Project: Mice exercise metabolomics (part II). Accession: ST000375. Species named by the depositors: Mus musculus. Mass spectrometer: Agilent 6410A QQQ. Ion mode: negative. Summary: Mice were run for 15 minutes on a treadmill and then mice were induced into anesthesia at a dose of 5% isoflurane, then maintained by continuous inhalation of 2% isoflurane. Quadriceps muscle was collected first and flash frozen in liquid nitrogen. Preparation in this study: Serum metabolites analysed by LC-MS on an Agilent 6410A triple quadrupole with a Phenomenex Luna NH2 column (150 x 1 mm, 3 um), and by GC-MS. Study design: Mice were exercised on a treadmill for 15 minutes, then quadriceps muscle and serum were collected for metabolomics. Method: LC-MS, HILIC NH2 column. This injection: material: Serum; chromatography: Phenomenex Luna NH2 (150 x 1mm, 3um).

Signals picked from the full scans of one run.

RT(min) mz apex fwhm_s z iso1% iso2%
7.57 329.092 1.4e3 17 - - -
7.57 276.052 1.2e3 19 - - -
7.57 288.069 1.0e3 26 - - -
7.58 203.104 1.2e3 30 - - -
7.58 199.171 9.3e2 36 - - -
7.58 148.040 9.1e2 14 - - -
7.60 208.071 2.0e3 44 - - -
7.60 141.016 1.9e3 26 - - -
7.60 236.093 1.5e3 16 - - -
7.60 227.202 1.3e3 33 - - -
7.60 215.030 8.7e2 5 - - -
7.60 265.149 8.7e2 16 - - -
7.62 197.808 2.0e3 29 - - -
7.62 159.078 8.9e2 20 - - -
7.63 325.023 2.8e3 27 1 36 44
7.63 222.026 1.2e3 9 - - -
7.65 274.053 2.8e3 31 - - -
7.65 330.081 1.3e3 16 - - -
7.67 263.057 2.5e3 30 - - -
7.67 345.091 2.1e3 28 - - -
7.67 189.107 2.0e3 13 - - -
7.67 339.035 2.0e3 31 - - -
7.67 329.233 1.6e3 23 - - -
7.67 316.063 1.2e3 31 - - -
7.68 248.045 3.2e3 9 - - -
7.68 243.126 1.7e3 13 - - -
7.68 130.993 1.4e3 47 - - -
7.68 194.909 1.3e3 12 - - -
7.68 331.096 9.0e2 5 - - -
7.70 347.091 9.6e2 16 - - -
7.70 341.033 9.0e2 26 - - -
7.70 276.051 8.8e2 8 - - -
7.70 184.099 8.7e2 6 - - -
7.72 193.058 2.9e3 9 - - -
7.72 180.991 1.3e3 37 - - -
7.72 414.062 9.0e2 8 - - -
7.73 192.067 2.7e3 12 - - -
7.73 157.124 2.6e3 91 - - -
7.73 202.110 1.6e3 15 - - -
7.73 795.480 1.1e3 27 - - -
7.73 286.103 1.1e3 19 - - -
7.73 434.128 9.3e2 25 - - -
7.73 330.977 9.3e2 22 - - -
7.75 182.050 3.4e3 18 - - -
7.75 183.966 1.7e3 12 - - -
7.75 235.110 9.4e2 11 - - -
7.75 328.966 9.2e2 6 - - -
7.77 418.000 2.3e3 12 - - -
7.77 336.080 1.3e3 18 - - -
7.77 271.152 1.0e3 17 - - -
7.78 543.015 2.0e3 11 1 19 -
7.78 177.041 1.0e3 23 - - -
7.78 744.954 9.0e2 66 - - -
7.80 286.980 1.7e3 14 - - -
7.80 795.979 1.3e3 26 2 74 -
7.80 396.024 1.2e3 5 - - -
7.80 345.087 1.2e3 8 - - -
7.80 204.069 1.1e3 9 - - -
7.82 982.019 2.6e3 154 - - -
7.82 793.044 1.4e3 9 - - -
7.82 204.067 9.9e2 13 - - -
7.85 417.073 1.3e3 14 - - -
7.85 918.063 9.5e2 9 - - -
7.85 1043.073 9.4e2 14 - - -
7.87 185.085 1.1e3 11 - - -
7.87 537.006 1.1e3 18 - - -
7.87 918.054 1.1e3 13 - - -
7.87 784.484 1.0e3 20 - - -
7.88 773.048 3.9e3 8 1 19 -
7.92 1146.105 4.4e3 49 1 43 -
7.92 912.050 9.5e2 22 - - -
7.93 1023.088 2.9e3 22 1 34 -
7.95 1072.608 1.7e3 43 - - -
7.95 1135.615 1.5e3 44 - - -
7.95 787.028 9.5e2 23 - - -
7.98 136.892 1.1e3 37 - - -
7.98 784.988 9.6e2 14 1 69 -
8.00 128.005 1.4e3 10 - - -
8.00 1073.107 1.2e3 42 2 139 -
8.02 1136.113 2.3e3 42 1 62 -
8.02 1197.621 2.2e3 40 2 80 -
8.03 785.494 1.0e3 33 2 65 -
8.05 773.008 4.2e3 5 - - -
8.05 228.160 1.6e3 15 - - -
8.10 879.091 2.8e3 33 - - -
8.10 253.019 1.3e3 26 - - -
8.10 1074.606 9.0e2 30 - - -
8.12 875.594 3.5e3 28 - - -
8.12 758.471 1.6e3 23 2 104 -
8.13 759.477 2.3e3 21 2 76 -
8.13 774.000 1.8e3 15 - - -
8.15 376.034 3.4e3 41 1 15 -
8.17 375.039 2.6e3 41 - - -
8.17 1136.614 1.4e3 40 - - -
8.18 127.008 4.5e3 29 - - -
8.18 760.486 4.4e3 23 2 100 -
8.18 128.007 1.9e3 30 - - -
8.18 754.078 1.5e3 37 - - -
8.18 80.965 9.2e2 27 - - -
8.20 1065.117 2.0e3 28 - - -
8.20 997.015 1.6e3 121 - - -
8.20 1065.616 1.2e3 30 - - -
8.20 774.499 1.1e3 22 - - -
8.20 1005.108 1.0e3 32 - - -
8.22 1191.126 1.1e3 22 - - -
8.23 628.061 3.3e3 38 1 17 -
8.23 1190.632 1.9e3 28 1 35 -
8.23 880.083 1.9e3 34 - - -
8.23 746.470 1.4e3 16 2 124 -
8.27 999.608 3.5e3 11 1 80 34
8.27 1129.124 2.5e3 32 1 53 -
8.27 81.955 9.3e2 25 - - -
8.28 106.981 1.4e3 29 - - -
8.30 1064.616 4.0e3 27 - - -
8.30 121.031 2.0e3 10 - - -
8.32 190.054 1.9e3 8 - - -
8.32 155.071 9.9e2 9 - - -
8.37 762.498 2.7e3 32 - - -
8.40 119.977 1.7e3 31 - - -
8.42 173.117 3.0e3 11 - - -
8.42 1135.114 2.2e3 43 - - -
8.42 721.461 2.0e3 21 - - -
8.42 1199.121 1.8e3 39 - - -
8.42 774.014 9.4e2 8 - - -
8.43 1148.103 2.5e3 50 - - -
8.45 127.006 2.7e3 8 - - -
8.45 127.048 2.3e3 6 - - -
8.45 762.999 1.4e3 15 2 62 -
8.45 74.025 1.2e3 24 - - -
8.47 721.958 1.6e3 15 - - -
8.47 214.144 1.5e3 11 - - -
8.48 1003.211 1.8e3 9 - - -
8.48 214.147 1.3e3 11 - - -
8.48 1024.096 8.8e2 15 - - -
8.50 176.042 1.6e3 12 - - -
8.50 280.982 1.2e3 32 - - -
8.52 722.470 2.4e3 27 2 91 -
8.52 539.136 2.1e3 28 1 30 39
8.52 1022.093 1.8e3 54 - - -
8.52 721.965 1.6e3 23 - - -
8.52 230.985 1.4e3 22 - - -
8.52 774.027 8.8e2 9 - - -
8.52 1149.109 8.7e2 27 1 77 -
8.53 898.075 3.4e3 29 1 28 -
8.53 299.103 2.1e3 18 - - -
8.53 227.200 9.9e2 28 - - -
8.53 259.130 9.8e2 11 - - -
8.55 763.002 1.4e3 21 - - -
8.57 772.053 2.2e3 13 - - -
8.58 127.008 1.4e3 16 - - -
8.58 537.006 1.1e3 31 - - -
8.58 126.105 9.7e2 15 - - -
8.58 541.137 8.8e2 27 - - -
8.60 958.973 1.5e3 202 - - -
8.62 750.496 3.2e3 38 - - -
8.63 396.019 1.7e3 28 - - -
8.63 648.045 1.5e3 19 - - -
8.65 273.002 3.0e3 33 - - -
8.67 130.993 1.6e3 64 - - -
8.67 793.044 1.3e3 23 1 30 -
8.67 709.462 1.3e3 13 - - -
8.70 286.977 1.9e3 33 - - -
8.70 918.059 1.2e3 24 1 33 -
8.70 167.042 1.1e3 5 - - -
8.70 132.087 1.0e3 17 - - -
8.72 751.507 9.3e2 41 - - -
8.75 279.234 9.4e2 12 - - -
8.77 710.470 4.2e3 31 2 95 -
8.78 241.219 9.4e2 31 - - -
8.80 543.015 2.1e3 27 - - -
8.82 208.071 1.7e3 79 - - -
8.83 250.028 2.1e3 8 - - -
8.85 109.042 2.0e3 24 - - -
8.87 167.045 1.7e3 27 - - -
8.87 279.237 8.8e2 6 - - -
8.88 313.116 1.9e3 12 - - -
8.88 418.002 1.8e3 29 - - -
8.88 227.068 1.1e3 14 - - -
8.88 265.150 8.8e2 7 - - -
8.92 203.022 4.1e3 27 - - -
8.92 230.987 1.4e3 52 - - -
8.92 125.097 1.3e3 14 - - -
8.93 697.463 1.7e3 28 2 88 -
8.93 261.060 1.5e3 10 - - -
8.95 181.967 4.3e3 43 - - -
8.95 172.959 1.6e3 24 - - -
8.97 738.499 4.4e3 43 2 64 -
8.97 118.054 2.0e3 12 - - -
8.97 115.078 1.3e3 49 - - -
8.97 227.202 1.2e3 53 - - -
8.97 751.004 1.0e3 25 - - -
8.98 159.104 2.3e3 23 - - -
8.98 299.108 1.3e3 13 - - -
9.00 205.021 1.4e3 20 - - -
9.00 279.233 1.0e3 27 - - -
9.02 183.965 1.9e3 40 - - -
9.03 180.991 1.3e3 75 - - -
9.05 187.101 2.6e3 19 - - -
9.05 171.141 1.6e3 28 - - -
9.07 297.112 3.3e3 21 1 19 52
9.07 346.120 3.3e3 23 - - -
9.08 712.484 4.2e3 38 - - -
9.10 698.469 2.1e3 30 2 77 -
9.10 739.507 1.6e3 31 2 45 -
9.10 154.949 1.4e3 22 - - -
9.10 727.993 9.0e2 12 - - -
9.12 285.101 2.9e3 89 - - -
9.15 345.092 1.4e3 11 - - -
9.15 209.070 9.8e2 39 - - -
9.15 129.094 9.3e2 40 - - -
9.17 712.987 3.0e3 30 - - -
9.18 176.046 2.0e3 67 - - -
9.18 187.104 1.4e3 24 - - -
9.20 280.987 1.4e3 16 - - -
9.22 223.039 1.4e3 22 - - -
9.23 699.476 1.5e3 27 2 60 -
9.23 235.182 9.5e2 29 - - -
9.25 444.974 8.7e2 57 - - -
9.27 713.492 2.2e3 36 2 56 -
9.27 727.002 1.9e3 43 - - -
9.28 171.139 1.5e3 41 - - -
9.28 223.042 1.3e3 16 - - -
9.28 329.096 1.1e3 9 - - -
9.28 699.976 1.0e3 17 2 55 -
9.28 271.089 9.9e2 16 - - -
9.30 256.237 1.4e3 38 - - -
9.30 250.041 1.4e3 11 - - -
9.30 168.035 1.4e3 16 - - -
9.30 330.977 1.3e3 36 - - -
9.30 334.149 9.7e2 16 - - -
9.32 325.022 1.4e3 16 - - -
9.32 136.892 1.1e3 62 - - -
9.32 194.907 1.0e3 25 - - -
9.32 177.042 8.9e2 12 - - -
9.33 276.053 1.1e3 12 - - -
9.33 329.091 9.8e2 13 - - -
9.35 325.108 1.0e3 16 - - -
9.37 195.043 2.1e3 34 - - -
9.37 616.366 1.3e3 12 2 82 -
9.37 341.035 9.9e2 22 - - -
9.38 617.370 1.0e3 12 2 59 -
9.38 326.033 8.9e2 31 - - -
9.40 251.035 1.1e3 18 - - -
9.40 271.157 9.7e2 18 - - -
9.40 325.104 9.5e2 17 - - -
9.42 321.130 1.2e3 16 - - -
9.42 230.989 1.2e3 10 - - -
9.42 570.285 1.1e3 11 - - -
9.43 217.121 1.0e3 6 - - -
9.45 248.045 4.0e3 32 - - -
9.45 265.148 1.2e3 35 - - -
9.45 332.082 1.0e3 21 - - -
9.47 330.083 1.7e3 17 - - -
9.47 235.042 1.2e3 19 - - -
9.47 135.972 8.8e2 23 - - -
9.48 199.806 1.3e3 73 - - -
9.48 276.055 1.3e3 6 - - -
9.50 329.095 1.4e3 13 - - -
9.50 271.091 1.1e3 17 - - -
9.50 277.055 9.9e2 20 - - -
9.50 714.497 8.7e2 33 - - -
9.52 160.841 1.6e3 33 - - -
9.52 347.091 1.5e3 24 - - -
9.52 341.032 1.2e3 16 - - -
9.52 137.036 9.7e2 24 - - -
9.52 390.133 8.8e2 12 - - -
9.53 334.153 1.4e3 10 - - -
9.53 417.074 1.2e3 83 - - -
9.53 332.078 9.9e2 8 - - -
9.53 173.089 9.6e2 14 - - -
9.55 263.056 3.0e3 33 - - -
9.55 288.069 1.4e3 17 - - -
9.55 136.892 1.3e3 32 - - -
9.55 209.024 1.1e3 18 - - -
9.57 274.054 3.4e3 28 1 20 -
9.57 210.934 2.1e3 33 - - -
9.57 316.066 1.7e3 30 - - -
9.57 689.440 1.4e3 26 - - -
9.57 702.196 1.1e3 34 - - -
9.57 136.894 1.0e3 9 - - -
9.58 330.081 1.7e3 20 - - -
9.58 1185.735 1.6e3 11 1 69 -
9.58 389.121 1.0e3 12 - - -
9.60 592.363 2.3e3 8 2 65 -
9.60 331.105 1.9e3 25 - - -
9.60 325.025 1.8e3 21 - - -
9.60 1187.750 1.6e3 13 1 57 -
9.60 522.285 1.2e3 12 - - -
9.60 130.064 1.1e3 15 - - -
9.60 251.036 9.1e2 10 - - -
9.62 258.922 3.1e3 20 1 17 16
9.62 345.090 3.0e3 32 - - -
9.62 172.959 2.6e3 45 - - -
9.62 593.370 2.0e3 10 2 65 -
9.62 182.011 1.7e3 25 - - -
9.62 388.132 1.7e3 13 - - -
9.62 195.038 1.7e3 13 - - -
9.62 330.922 1.6e3 10 - - -
9.62 703.190 1.6e3 33 - - -
9.62 173.090 1.2e3 7 - - -
9.62 297.036 1.0e3 7 - - -
9.62 330.976 9.4e2 17 - - -
9.62 356.992 8.9e2 11 - - -
9.63 339.036 2.1e3 35 - - -
9.63 334.150 1.6e3 13 - - -
9.63 213.053 1.4e3 15 - - -
9.63 154.948 1.2e3 34 - - -
9.63 250.042 1.2e3 6 - - -
9.63 594.376 8.8e2 11 1 38 -
9.65 701.192 3.7e3 38 - - -
9.65 297.134 2.4e3 13 - - -
9.65 232.925 1.4e3 35 - - -
9.65 312.906 1.3e3 6 - - -
9.65 258.146 8.9e2 16 - - -
9.67 113.036 3.5e3 16 - - -
9.67 285.099 2.1e3 7 - - -
9.67 173.085 1.5e3 6 - - -
9.67 217.118 1.5e3 19 - - -
9.67 317.093 8.9e2 22 - - -
9.68 329.092 1.3e3 9 - - -
9.70 300.039 2.6e3 11 - - -
9.70 323.103 1.0e3 10 - - -
9.72 405.071 3.6e3 8 - - -
9.72 205.018 2.4e3 16 - - -
9.72 269.980 2.1e3 14 - - -
9.72 189.006 1.7e3 11 - - -
9.72 162.839 1.6e3 54 - - -
9.72 280.981 1.2e3 17 - - -
9.72 199.168 1.1e3 7 - - -
9.72 256.239 1.1e3 19 - - -
9.72 125.012 1.1e3 6 - - -
9.73 134.895 3.8e3 48 - - -
9.73 419.086 3.6e3 6 - - -
9.73 212.021 2.2e3 30 - - -
9.73 287.989 1.5e3 13 - - -
9.73 308.088 1.4e3 11 - - -
9.73 418.091 1.1e3 9 - - -
9.73 535.171 1.1e3 10 - - -
9.73 300.988 1.1e3 11 - - -
9.73 272.978 8.8e2 7 - - -
9.75 287.992 1.4e3 6 - - -
9.75 404.076 1.1e3 8 - - -
9.77 115.073 2.1e3 8 - - -
9.77 192.999 1.9e3 16 - - -
9.78 194.993 9.5e2 12 - - -
9.80 92.929 1.1e3 15 - - -
9.85 195.812 2.7e3 119 - - -
9.87 214.048 4.1e3 25 - - -
9.87 130.992 1.2e3 55 - - -
9.88 412.989 1.3e3 11 - - -
9.92 295.034 1.7e3 16 - - -
9.92 476.155 1.3e3 14 - - -
9.92 313.050 1.3e3 12 - - -
9.92 315.110 9.0e2 18 - - -
9.93 433.123 1.7e3 17 - - -
9.97 518.193 1.1e3 7 1 52 -
10.00 146.984 4.0e3 21 - - -
10.00 364.129 2.3e3 19 - - -
10.00 301.095 2.0e3 19 1 25 -
10.00 779.299 1.9e3 16 1 41 17
10.00 313.048 1.5e3 17 - - -
10.03 517.194 3.9e3 15 1 30 -
10.03 275.092 2.7e3 23 1 22 44
10.03 167.101 1.4e3 18 - - -
10.03 910.319 1.3e3 17 1 43 -
10.05 171.028 3.9e3 38 - - -
10.05 151.051 2.4e3 22 - - -
10.05 502.418 1.1e3 15 - - -
10.05 1167.442 8.8e2 13 1 45 -
10.07 648.215 3.0e3 20 1 24 16
10.08 169.080 2.5e3 17 - - -
10.08 178.099 2.5e3 17 - - -
10.10 905.338 2.6e3 20 1 41 20
10.10 504.227 1.2e3 18 - - -
10.10 575.150 1.1e3 20 - - -
10.10 217.053 9.5e2 8 - - -
10.12 181.049 2.6e3 5 - - -
10.12 724.486 1.5e3 17 - - -
10.12 307.104 1.0e3 7 - - -
10.12 1033.988 9.7e2 52 - - -
10.13 1083.387 2.7e3 14 1 44 42
10.13 279.068 1.1e3 8 - - -
10.13 373.111 9.1e2 22 - - -
10.15 309.082 1.8e3 11 - - -
10.15 523.204 1.0e3 13 - - -
10.15 1141.341 9.9e2 12 1 46 85
10.15 256.239 9.1e2 14 - - -
10.17 323.098 3.2e3 17 - - -
10.17 879.241 2.1e3 14 1 36 80
10.17 137.036 1.3e3 8 - - -
10.17 271.087 8.7e2 26 - - -
10.18 116.032 1.1e3 7 - - -
10.18 621.130 9.4e2 14 - - -
10.20 824.280 1.0e3 15 - - -
10.20 726.497 9.1e2 18 - - -
10.22 160.062 3.1e3 10 - - -
10.22 379.009 9.1e2 12 - - -
10.23 300.074 2.8e3 30 - - -
10.23 665.213 1.4e3 20 1 32 -
10.23 129.019 1.3e3 12 - - -
